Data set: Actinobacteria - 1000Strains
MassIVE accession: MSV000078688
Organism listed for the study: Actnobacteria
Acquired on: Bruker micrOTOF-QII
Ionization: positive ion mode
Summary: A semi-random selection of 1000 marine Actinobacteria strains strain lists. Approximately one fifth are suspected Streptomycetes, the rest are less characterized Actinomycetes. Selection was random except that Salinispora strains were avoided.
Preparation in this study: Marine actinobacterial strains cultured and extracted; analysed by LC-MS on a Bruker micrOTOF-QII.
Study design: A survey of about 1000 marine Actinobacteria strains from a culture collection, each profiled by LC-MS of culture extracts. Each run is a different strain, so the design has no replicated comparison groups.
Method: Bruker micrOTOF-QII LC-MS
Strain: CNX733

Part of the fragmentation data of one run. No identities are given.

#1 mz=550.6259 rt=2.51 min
Mass: 298.3494, 550.6271
Rel. Int.: 16, 100

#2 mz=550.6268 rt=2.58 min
Mass: 298.3469, 550.6263
Rel. Int.: 13, 100

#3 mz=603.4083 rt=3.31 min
Mass: 561.3495, 601.3577, 601.6091, 601.8673, 603.4083
Rel. Int.: 5, 7, 8, 6, 100

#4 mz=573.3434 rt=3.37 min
Mass: 573.3425
Rel. Int.: 100

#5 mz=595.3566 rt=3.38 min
Mass: 595.3574
Rel. Int.: 100

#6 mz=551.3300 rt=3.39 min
Mass: 298.3498, 548.3202, 551.3292
Rel. Int.: 2, 2, 100

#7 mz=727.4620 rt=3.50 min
Mass: 695.4421, 724.4487, 724.9479, 725.4424, 725.7837, 727.4615
Rel. Int.: 3, 4, 6, 7, 5, 100

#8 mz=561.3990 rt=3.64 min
Mass: 293.1734, 294.1753, 561.3958
Rel. Int.: 61, 4, 100

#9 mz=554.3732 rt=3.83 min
Mass: 550.6252, 551.6320, 552.6368, 554.3710
Rel. Int.: 5, 16, 4, 100

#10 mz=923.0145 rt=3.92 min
Mass: 281.1004, 297.0641, 321.9297, 367.1388, 368.1395, 383.0998, 401.1134, 453.1737, 454.1734, 469.1333, 539.2089, 540.2187, 565.9639, 566.9626, 625.2426, 626.2570, 677.9789, 678.9798, 711.2838, 712.2882, 789.9876, 790.9879, 797.3134, 797.8101, 840.8383, 883.3552, 923.0098
Rel. Int.: 38, 7, 4, 37, 8, 6, 3, 33, 8, 5, 20, 4, 9, 4, 22, 4, 20, 4, 16, 4, 34, 5, 8, 6, 6, 11, 100

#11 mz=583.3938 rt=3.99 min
Mass: 581.3511, 583.3915
Rel. Int.: 2, 100

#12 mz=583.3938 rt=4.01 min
Mass: 583.3903, 583.8937
Rel. Int.: 100, 57

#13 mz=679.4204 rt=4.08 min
Mass: 268.2566, 537.4823, 538.4907, 677.4707, 679.4161
Rel. Int.: 6, 37, 16, 12, 100

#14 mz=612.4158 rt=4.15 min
Mass: 612.4142, 612.9155
Rel. Int.: 100, 66

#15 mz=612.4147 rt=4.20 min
Mass: 612.4144, 612.9138
Rel. Int.: 100, 73

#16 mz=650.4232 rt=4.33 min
Mass: 335.2210, 336.2267, 650.4218
Rel. Int.: 17, 5, 100

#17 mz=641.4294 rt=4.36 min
Mass: 606.3955, 606.8950, 607.3971, 641.4329
Rel. Int.: 12, 7, 2, 100

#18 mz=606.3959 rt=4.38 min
Mass: 603.3776, 604.3725, 606.3961
Rel. Int.: 6, 3, 100

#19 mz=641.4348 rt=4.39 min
Mass: 606.3968, 606.8961, 607.3998, 641.4351
Rel. Int.: 13, 4, 3, 100

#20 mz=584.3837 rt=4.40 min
Mass: 421.2507, 584.3821
Rel. Int.: 3, 100

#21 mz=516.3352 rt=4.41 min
Mass: 248.1278, 344.1768, 345.1868, 400.2460, 404.2010, 405.2274, 456.3050, 457.3058, 516.3319
Rel. Int.: 10, 10, 3, 3, 13, 3, 16, 4, 100

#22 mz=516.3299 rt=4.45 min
Mass: 202.1181, 248.1259, 249.1330, 266.1415, 267.1447, 344.1825, 400.2477, 404.2065, 405.2076, 456.3075, 457.3070, 458.3060, 516.3283
Rel. Int.: 3, 12, 3, 9, 3, 7, 4, 12, 4, 16, 8, 2, 100

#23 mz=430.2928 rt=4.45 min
Mass: 318.1649, 319.1707, 427.3379, 430.2915
Rel. Int.: 23, 5, 9, 100

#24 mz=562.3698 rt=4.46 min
Mass: 559.4018, 562.3699
Rel. Int.: 5, 100

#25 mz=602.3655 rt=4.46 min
Mass: 228.1343, 246.1474, 256.1356, 274.1402, 292.1540, 366.2287, 370.2012, 371.1955, 430.2165, 482.3206, 483.3228, 490.2429, 542.3480, 543.3534, 583.4183, 602.3647
Rel. Int.: 4, 6, 6, 10, 9, 2, 5, 2, 5, 4, 3, 5, 16, 7, 3, 100

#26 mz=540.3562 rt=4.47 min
Mass: 537.3405, 540.3555
Rel. Int.: 3, 100

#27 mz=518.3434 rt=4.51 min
Mass: 266.1429, 404.2038, 456.3127, 515.3862, 516.3300, 518.3408
Rel. Int.: 4, 4, 6, 13, 16, 100

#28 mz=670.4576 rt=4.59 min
Mass: 327.2280, 670.4561
Rel. Int.: 4, 100

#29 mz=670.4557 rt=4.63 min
Mass: 327.2214, 670.4556
Rel. Int.: 3, 100

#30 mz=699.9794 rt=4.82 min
Mass: 226.9473, 537.4855, 657.4453, 699.9772
Rel. Int.: 7, 4, 5, 100
